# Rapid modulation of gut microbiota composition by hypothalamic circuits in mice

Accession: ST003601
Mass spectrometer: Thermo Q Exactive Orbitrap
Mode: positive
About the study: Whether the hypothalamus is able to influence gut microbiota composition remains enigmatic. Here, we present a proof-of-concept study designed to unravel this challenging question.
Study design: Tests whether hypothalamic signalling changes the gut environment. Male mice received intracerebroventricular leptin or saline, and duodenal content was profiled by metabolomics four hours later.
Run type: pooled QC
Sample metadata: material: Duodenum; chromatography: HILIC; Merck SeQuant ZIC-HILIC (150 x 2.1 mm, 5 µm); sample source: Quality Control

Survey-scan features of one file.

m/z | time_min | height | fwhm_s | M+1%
355.2835 | 7.25 | 6.1e4 | 20 | -
124.0869 | 7.25 | 6.0e4 | 16 | -
107.0603 | 7.25 | 5.3e4 | 33 | -
140.0817 | 7.25 | 3.9e4 | 26 | -
130.1590 | 7.30 | 1.6e6 | 23 | -
102.0662 | 7.30 | 1.4e6 | 39 | -
812.5430 | 7.30 | 6.9e5 | 10 | 47
350.1010 | 7.30 | 6.5e5 | 26 | -
302.1958 | 7.30 | 6.2e5 | 16 | -
429.3069 | 7.30 | 6.2e5 | 16 | 21
162.0581 | 7.30 | 5.7e5 | 59 | -
152.0705 | 7.30 | 5.6e5 | 16 | -
836.5428 | 7.30 | 5.4e5 | 10 | 49
130.0498 | 7.30 | 3.1e5 | 78 | -
270.1332 | 7.30 | 2.8e5 | 52 | -
656.3609 | 7.30 | 2.8e5 | 10 | -
540.3753 | 7.30 | 2.4e5 | 16 | -
151.0864 | 7.30 | 2.3e5 | 16 | -
410.2097 | 7.30 | 2.2e5 | 13 | -
187.1077 | 7.30 | 2.2e5 | 13 | -
572.3441 | 7.30 | 1.6e5 | 10 | -
461.2785 | 7.30 | 1.5e5 | 13 | -
515.2834 | 7.30 | 1.5e5 | 26 | -
145.1335 | 7.30 | 1.3e5 | 29 | -
428.2133 | 7.30 | 1.1e5 | 20 | -
150.0581 | 7.30 | 1.0e5 | 32 | -
170.1174 | 7.30 | 6.5e4 | 33 | -
126.0661 | 7.30 | 4.8e4 | 26 | -
222.1486 | 7.30 | 3.8e4 | 29 | -
89.0419 | 7.36 | 1.7e6 | 13 | -
138.0428 | 7.36 | 1.7e6 | 10 | -
84.0574 | 7.36 | 1.3e6 | 20 | -
151.0614 | 7.36 | 1.2e6 | 88 | 8
108.0642 | 7.36 | 6.0e5 | 13 | -
219.1362 | 7.36 | 4.7e5 | 10 | -
159.0650 | 7.36 | 3.9e5 | 10 | -
171.1491 | 7.36 | 2.5e5 | 56 | -
528.3757 | 7.36 | 2.0e5 | 19 | -
128.0818 | 7.36 | 1.9e5 | 20 | -
288.1800 | 7.36 | 1.9e5 | 13 | -
400.2189 | 7.36 | 1.6e5 | 16 | -
228.1956 | 7.36 | 9.5e4 | 33 | -
225.0980 | 7.36 | 8.5e4 | 69 | -
167.0895 | 7.36 | 5.4e4 | 29 | -
267.1716 | 7.36 | 5.1e4 | 16 | -
811.6028 | 7.36 | 4.8e4 | 20 | -
144.1383 | 7.36 | 4.1e4 | 23 | -
86.0963 | 7.41 | 1.3e6 | 16 | -
118.0862 | 7.41 | 9.2e5 | 32 | 8
112.0505 | 7.41 | 6.3e5 | 13 | -
316.2841 | 7.41 | 4.3e5 | 13 | -
499.2503 | 7.41 | 4.1e5 | 10 | -
144.1018 | 7.41 | 3.5e5 | 26 | -
215.1387 | 7.41 | 2.8e5 | 20 | -
136.0756 | 7.41 | 1.4e5 | 16 | -
344.2274 | 7.41 | 1.0e5 | 59 | -
83.0705 | 7.41 | 9.6e4 | 20 | -
180.1017 | 7.41 | 7.6e4 | 26 | -
115.0502 | 7.41 | 5.9e4 | 23 | -
93.0448 | 7.41 | 5.9e4 | 55 | -
132.0656 | 7.41 | 5.0e4 | 29 | -
788.5430 | 7.46 | 1.4e6 | 20 | 43
514.1599 | 7.46 | 9.7e5 | 16 | 21
73.0761 | 7.46 | 5.5e5 | 13 | -
79.0291 | 7.46 | 5.0e5 | 29 | -
439.2911 | 7.46 | 4.8e5 | 23 | 28
67.0418 | 7.46 | 4.5e5 | 52 | -
514.3018 | 7.46 | 4.1e5 | 13 | -
210.1123 | 7.46 | 3.5e5 | 16 | -
267.1447 | 7.46 | 3.0e5 | 13 | -
196.0967 | 7.46 | 2.9e5 | 16 | -
124.0757 | 7.46 | 2.8e5 | 13 | -
81.0464 | 7.46 | 2.6e5 | 29 | -
387.2598 | 7.46 | 2.1e5 | 20 | -
144.0655 | 7.46 | 1.5e5 | 52 | -
152.1070 | 7.46 | 1.5e5 | 20 | -
83.0673 | 7.46 | 1.4e5 | 42 | -
351.1044 | 7.46 | 8.0e4 | 20 | -
526.3594 | 7.46 | 7.9e4 | 26 | -
182.0812 | 7.46 | 6.2e4 | 26 | -
367.1277 | 7.46 | 5.7e4 | 20 | -
76.0758 | 7.46 | 5.5e4 | 20 | -
222.0970 | 7.52 | 1.5e6 | 13 | -
204.0866 | 7.52 | 1.1e6 | 13 | -
221.0953 | 7.52 | 1.0e6 | 10 | -
505.1925 | 7.52 | 5.4e5 | 13 | -
83.0404 | 7.52 | 4.9e5 | 43 | -
70.0652 | 7.52 | 3.4e5 | 16 | -
332.1886 | 7.52 | 3.3e5 | 10 | -
148.0968 | 7.52 | 3.2e5 | 33 | -
86.0599 | 7.52 | 2.5e5 | 59 | -
126.0550 | 7.52 | 1.5e5 | 33 | -
246.1697 | 7.52 | 1.3e5 | 36 | -
529.2615 | 7.52 | 9.6e4 | 16 | -
501.2663 | 7.52 | 8.0e4 | 39 | -
199.1804 | 7.52 | 6.4e4 | 33 | -
315.1654 | 7.52 | 6.1e4 | 26 | -
81.0481 | 7.52 | 5.6e4 | 29 | -
300.2010 | 7.52 | 5.2e4 | 39 | -
415.2911 | 7.57 | 1.4e6 | 23 | 18
362.2096 | 7.57 | 1.1e6 | 16 | 18
279.0794 | 7.57 | 1.1e6 | 10 | 14
532.2933 | 7.57 | 3.6e5 | 13 | -
586.3592 | 7.57 | 1.8e5 | 36 | 33
145.9855 | 7.57 | 1.3e5 | 56 | -
535.3248 | 7.57 | 1.1e5 | 13 | -
388.2534 | 7.57 | 9.6e4 | 65 | -
139.0864 | 7.57 | 6.6e4 | 56 | -
138.9952 | 7.57 | 4.8e4 | 23 | -
526.2926 | 7.63 | 1.7e6 | 10 | -
464.3133 | 7.63 | 1.1e6 | 10 | -
118.1226 | 7.63 | 7.4e5 | 16 | -
72.0808 | 7.63 | 3.9e5 | 16 | -
514.3596 | 7.63 | 2.3e5 | 33 | 30
141.1022 | 7.63 | 1.5e5 | 29 | -
414.2795 | 7.63 | 1.1e5 | 16 | -
168.0653 | 7.63 | 1.0e5 | 33 | -
122.0600 | 7.63 | 8.3e4 | 56 | -
84.0574 | 7.68 | 1.3e6 | 43 | -
318.1808 | 7.68 | 1.1e6 | 13 | -
118.0862 | 7.68 | 1.0e6 | 36 | -
304.2114 | 7.68 | 6.0e5 | 13 | -
142.0263 | 7.68 | 4.0e5 | 16 | -
230.1519 | 7.68 | 2.0e5 | 16 | -
517.3299 | 7.68 | 1.5e5 | 23 | -
604.3152 | 7.68 | 1.3e5 | 23 | -
130.5332 | 7.68 | 1.3e5 | 56 | -
111.0202 | 7.68 | 1.0e5 | 56 | -
109.5215 | 7.68 | 9.2e4 | 52 | -
332.2173 | 7.68 | 8.3e4 | 49 | -
131.0925 | 7.68 | 7.1e4 | 36 | -
314.2069 | 7.74 | 1.6e6 | 19 | -
90.0913 | 7.74 | 1.5e6 | 33 | -
376.2227 | 7.74 | 1.1e6 | 16 | 22
679.3828 | 7.74 | 7.3e5 | 10 | -
101.0597 | 7.74 | 6.6e5 | 16 | -
508.3397 | 7.74 | 6.1e5 | 13 | -
768.5531 | 7.74 | 5.3e5 | 10 | 55
204.1229 | 7.74 | 5.1e5 | 16 | -
67.0418 | 7.74 | 4.6e5 | 36 | -
348.1943 | 7.74 | 4.2e5 | 13 | -
96.0807 | 7.74 | 2.2e5 | 13 | -
230.1861 | 7.74 | 1.9e5 | 19 | -
445.2476 | 7.74 | 1.8e5 | 16 | -
131.1623 | 7.74 | 1.7e5 | 56 | -
85.0671 | 7.74 | 1.4e5 | 134 | -
172.1329 | 7.74 | 1.4e5 | 52 | -
103.9551 | 7.74 | 1.3e5 | 56 | -
109.0223 | 7.74 | 1.0e5 | 33 | -
265.1380 | 7.74 | 9.4e4 | 19 | -
100.1120 | 7.74 | 9.3e4 | 36 | -
120.1018 | 7.74 | 8.3e4 | 39 | -
96.0443 | 7.74 | 6.6e4 | 36 | -
81.0252 | 7.74 | 6.5e4 | 49 | -
80.0368 | 7.74 | 5.5e4 | 39 | -
136.1122 | 7.74 | 4.8e4 | 29 | -
146.9803 | 7.79 | 1.5e6 | 56 | -
188.1279 | 7.79 | 1.3e6 | 13 | -
160.1869 | 7.79 | 1.2e6 | 16 | -
507.2733 | 7.79 | 8.8e5 | 13 | -
160.0774 | 7.79 | 7.7e5 | 16 | -
297.1262 | 7.79 | 6.2e5 | 16 | -
160.1202 | 7.79 | 5.5e5 | 13 | -
413.2754 | 7.79 | 5.2e5 | 23 | -
304.1022 | 7.79 | 4.6e5 | 16 | 17
83.0395 | 7.79 | 3.4e5 | 20 | -
447.2622 | 7.79 | 2.0e5 | 23 | -
386.2166 | 7.79 | 1.7e5 | 13 | -
459.3172 | 7.79 | 1.6e5 | 20 | -
195.1226 | 7.79 | 1.4e5 | 56 | -
128.0705 | 7.79 | 8.8e4 | 56 | -
306.2787 | 7.79 | 6.8e4 | 68 | -
394.1792 | 7.85 | 9.1e5 | 13 | -
222.0970 | 7.85 | 5.8e5 | 16 | -
128.0818 | 7.85 | 5.0e5 | 16 | -
274.1756 | 7.85 | 4.3e5 | 16 | -
360.2015 | 7.85 | 2.5e5 | 23 | -
360.1938 | 7.85 | 1.9e5 | 26 | -
459.2629 | 7.85 | 1.8e5 | 19 | -
332.2064 | 7.85 | 1.8e5 | 16 | -
201.1232 | 7.85 | 1.4e5 | 23 | -
500.3435 | 7.85 | 1.4e5 | 29 | -
106.0524 | 7.85 | 1.3e5 | 33 | -
371.3263 | 7.85 | 1.3e5 | 19 | -
89.5063 | 7.85 | 1.2e5 | 29 | -
67.0292 | 7.85 | 1.1e5 | 68 | -
82.0526 | 7.85 | 1.1e5 | 75 | -
151.0964 | 7.85 | 1.0e5 | 52 | -
125.0709 | 7.85 | 9.1e4 | 59 | -
282.2787 | 7.85 | 8.6e4 | 23 | -
169.0970 | 7.85 | 7.8e4 | 52 | -
415.2331 | 7.85 | 7.3e4 | 16 | -
123.0854 | 7.85 | 6.7e4 | 52 | -
92.0368 | 7.85 | 5.9e4 | 82 | -
105.9534 | 7.85 | 5.0e4 | 29 | -
130.1590 | 7.90 | 1.5e6 | 36 | -
343.2949 | 7.90 | 9.1e5 | 13 | -
110.0200 | 7.90 | 8.7e5 | 59 | -
116.0706 | 7.90 | 7.3e5 | 62 | -
449.2754 | 7.90 | 7.0e5 | 10 | -
